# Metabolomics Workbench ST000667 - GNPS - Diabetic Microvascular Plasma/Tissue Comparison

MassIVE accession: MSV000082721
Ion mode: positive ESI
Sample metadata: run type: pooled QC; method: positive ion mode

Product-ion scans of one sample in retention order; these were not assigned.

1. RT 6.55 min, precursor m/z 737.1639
Strong, >50%: [184.073]
Medium, 10-50%: [185.077,186.077]
Weak, <10%: [125.000]

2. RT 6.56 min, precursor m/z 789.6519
Strong, >50%: [604.533]
Medium, 10-50%: [184.073,603.527,731.599]
Weak, <10%: [605.543]

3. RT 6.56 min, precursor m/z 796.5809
Strong, >50%: [796.578]
Medium, 10-50%: [184.073,580.533]
Weak, <10%: [185.076,361.273,579.530,606.549,607.553,653.553,655.540,738.568,779.555]

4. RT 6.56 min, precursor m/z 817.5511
Strong, >50%: [632.564]
Medium, 10-50%: [631.562,676.533]
Weak, <10%: [184.073,757.539]

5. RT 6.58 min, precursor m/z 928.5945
Strong, >50%: [734.565]
Medium, 10-50%: [184.073,928.591]

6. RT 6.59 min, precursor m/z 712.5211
Strong, >50%: [712.524]
Medium, 10-50%: [325.274,337.271,388.261,571.506]
Weak, <10%: [83.090,251.238,303.266,323.253,339.286,374.241,376.261,390.277,448.264,448.285,460.289,694.513]

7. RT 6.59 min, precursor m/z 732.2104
Strong, >50%: [184.073]
Weak, <10%: [125.000]

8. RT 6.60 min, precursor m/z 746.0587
Strong, >50%: [727.585]
Medium, 10-50%: [184.072,264.268,265.270,547.523,565.532]
Weak, <10%: [185.075,252.267,535.525,546.518,549.482,549.539,564.531]

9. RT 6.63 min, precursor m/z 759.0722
Strong, >50%: [184.073]
Medium, 10-50%: [185.077]
Weak, <10%: [735.568,756.552,757.537]

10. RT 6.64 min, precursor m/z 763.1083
Strong, >50%: [184.073]
Medium, 10-50%: [185.076,186.077]
Weak, <10%: [125.000,760.138]

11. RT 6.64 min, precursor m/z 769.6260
Strong, >50%: [760.580,761.584]
Medium, 10-50%: [184.073]
Weak, <10%: [628.527]

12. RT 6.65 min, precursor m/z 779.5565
Strong, >50%: [779.555]
Medium, 10-50%: [504.342,638.518]
Weak, <10%: [184.076,445.276,478.260,478.328,491.299,577.515,580.539,594.560,596.543,637.527,637.557,638.425,638.555,651.436,666.279,739.472,760.588,761.579,762.579,763.589]

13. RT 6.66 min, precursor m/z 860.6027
Strong, >50%: [860.604]
Medium, 10-50%: [184.073,675.589,761.586]
Weak, <10%: [339.291,407.314,760.590,761.549,800.544,825.253]

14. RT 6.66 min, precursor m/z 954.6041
Strong, >50%: [760.582]
Medium, 10-50%: [184.074,954.610]

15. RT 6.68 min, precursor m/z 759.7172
Strong, >50%: [184.073]
Medium, 10-50%: [185.076]
Weak, <10%: [124.998,186.078,496.340,605.552,758.118,758.175]

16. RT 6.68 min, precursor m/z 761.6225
Strong, >50%: [184.073]
Medium, 10-50%: [185.075,759.141]
Weak, <10%: [86.098,125.000,184.850,184.962,497.340]

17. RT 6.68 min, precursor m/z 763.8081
Strong, >50%: [184.073]
Medium, 10-50%: [185.076,186.078]
Weak, <10%: [124.999,187.080,761.134]

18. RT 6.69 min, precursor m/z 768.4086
Strong, >50%: [627.526]
Medium, 10-50%: [184.072,626.518,760.579]
Weak, <10%: [625.522,761.583]

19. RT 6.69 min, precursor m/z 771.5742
Strong, >50%: [184.073,760.580]
Medium, 10-50%: [599.497,723.487]
Weak, <10%: [185.076,577.512,630.542,753.597,761.582,762.586,763.584,764.588]

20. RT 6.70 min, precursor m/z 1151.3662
Strong, >50%: [760.580,782.559]
Medium, 10-50%: [761.581,1151.353]
Weak, <10%: [184.072,723.492,783.568]

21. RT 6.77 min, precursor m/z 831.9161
Strong, >50%: [184.073,786.599,810.592,811.593]
Medium, 10-50%: [773.583]
Weak, <10%: [185.075,603.544,632.557,651.641,669.651,771.583,773.613,787.595,810.659,813.684,828.540,828.585]

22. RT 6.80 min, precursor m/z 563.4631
Strong, >50%: [563.464]
Medium, 10-50%: [209.121,237.114,265.185,293.173,545.441,545.466,545.485]
Weak, <10%: [57.072,191.102,209.108]

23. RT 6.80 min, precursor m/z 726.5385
Strong, >50%: [339.289,388.260,585.522,726.537]
Medium, 10-50%: [337.273,390.276,462.296]
Weak, <10%: [708.527]

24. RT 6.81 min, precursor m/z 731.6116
Strong, >50%: [713.598,731.604]
Medium, 10-50%: [264.268,265.271,549.542,550.543,551.547]
Weak, <10%: [184.074,266.273,531.532,532.534,533.538,548.537,590.519,711.593,712.595]

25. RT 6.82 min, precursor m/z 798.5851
Strong, >50%: [798.592]
Medium, 10-50%: [184.073,601.515]
Weak, <10%: [196.076,265.274,337.272,339.287,526.329,599.550,600.517,600.549,605.543,618.562,619.528,619.568,626.523,635.541,651.539,655.557,655.589,657.520,657.556,738.462,739.455,740.498,749.484,750.529,755.492,780.618,786.575,786.611,787.593,787.629,788.621,792.546,796.018]

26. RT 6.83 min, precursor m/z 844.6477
Strong, >50%: [786.595]
Medium, 10-50%: [184.073,844.648]

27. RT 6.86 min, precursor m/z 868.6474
Strong, >50%: [810.596]
Medium, 10-50%: [184.073,868.642]
Weak, <10%: [683.593]

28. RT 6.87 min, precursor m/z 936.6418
Strong, >50%: [936.638]
Medium, 10-50%: [313.273,339.289,577.515,595.523]
Weak, <10%: [163.061,184.073,311.251,325.115,612.604,757.583,859.468,876.555,919.498,919.640]

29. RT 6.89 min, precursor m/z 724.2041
Strong, >50%: [184.076]
Medium, 10-50%: [185.074,186.074]
Weak, <10%: [166.058,361.270,364.256,484.308]

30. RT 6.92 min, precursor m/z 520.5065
Strong, >50%: [264.266,520.504]
Medium, 10-50%: [282.281,502.497]
Weak, <10%: [252.265,490.496]

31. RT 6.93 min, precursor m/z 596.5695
Strong, >50%: [596.569]
Medium, 10-50%: [59.062,520.507]
Weak, <10%: [264.259,264.266,264.273,282.272,353.267,538.513,548.533,560.521,578.602]

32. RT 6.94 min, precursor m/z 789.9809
Strong, >50%: [184.072,610.572,772.625]
Medium, 10-50%: [185.076,186.076,592.560,603.531,604.533,605.547,754.608,774.604,775.597]
Weak, <10%: [187.080,385.265,386.280,628.543,651.533,652.533,768.550,769.527,786.575,787.099,787.601]

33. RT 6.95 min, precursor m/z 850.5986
Strong, >50%: [850.611]
Medium, 10-50%: [651.530,792.553]
Weak, <10%: [184.072,185.075,463.220,577.514,768.578,768.595,790.516]

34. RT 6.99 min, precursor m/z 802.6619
Strong, >50%: [744.585]
Medium, 10-50%: [184.073]
Weak, <10%: [603.531]

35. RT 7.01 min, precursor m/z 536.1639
Strong, >50%: [281.050,536.162]
Medium, 10-50%: [147.066,299.060,326.965,341.017,415.038,503.105,519.137]
Weak, <10%: [149.044,207.033,221.081,223.058,265.018,344.976]

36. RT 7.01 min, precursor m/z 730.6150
Strong, >50%: [550.551,568.561]
Medium, 10-50%: [730.612]
Weak, <10%: [284.294,385.271,532.540]

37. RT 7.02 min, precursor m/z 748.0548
Strong, >50%: [184.073]
Medium, 10-50%: [185.076]
Weak, <10%: [125.000,550.552,568.562,730.608]

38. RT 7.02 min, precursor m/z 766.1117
Strong, >50%: [387.288,388.292,603.532,624.536,627.538,628.539,629.536,744.547,745.550,746.583]
Medium, 10-50%: [184.073,280.302,341.307,361.267,378.270,379.282,604.527,604.549,605.541,624.511,625.528,627.511,744.574,745.577,746.610,747.563]
Weak, <10%: [67.056,121.102,262.253,378.291,452.313,601.599,625.561,707.503,723.473,736.556]

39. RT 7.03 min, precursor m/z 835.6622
Strong, >50%: [835.655]
Medium, 10-50%: [184.073]
Weak, <10%: [185.080,341.303,627.528,630.542,652.531,776.518,776.590,777.606]

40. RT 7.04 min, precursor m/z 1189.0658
Strong, >50%: [1183.376]
Medium, 10-50%: [937.104,1120.348,1120.687,1177.696,1183.714,1189.059]
Weak, <10%: [289.152,614.327,627.522,887.576,915.502,993.643,994.149,1050.181,1050.681,1087.337,1113.629,1123.721,1139.364,1173.259,1177.383,1178.031,1184.044]
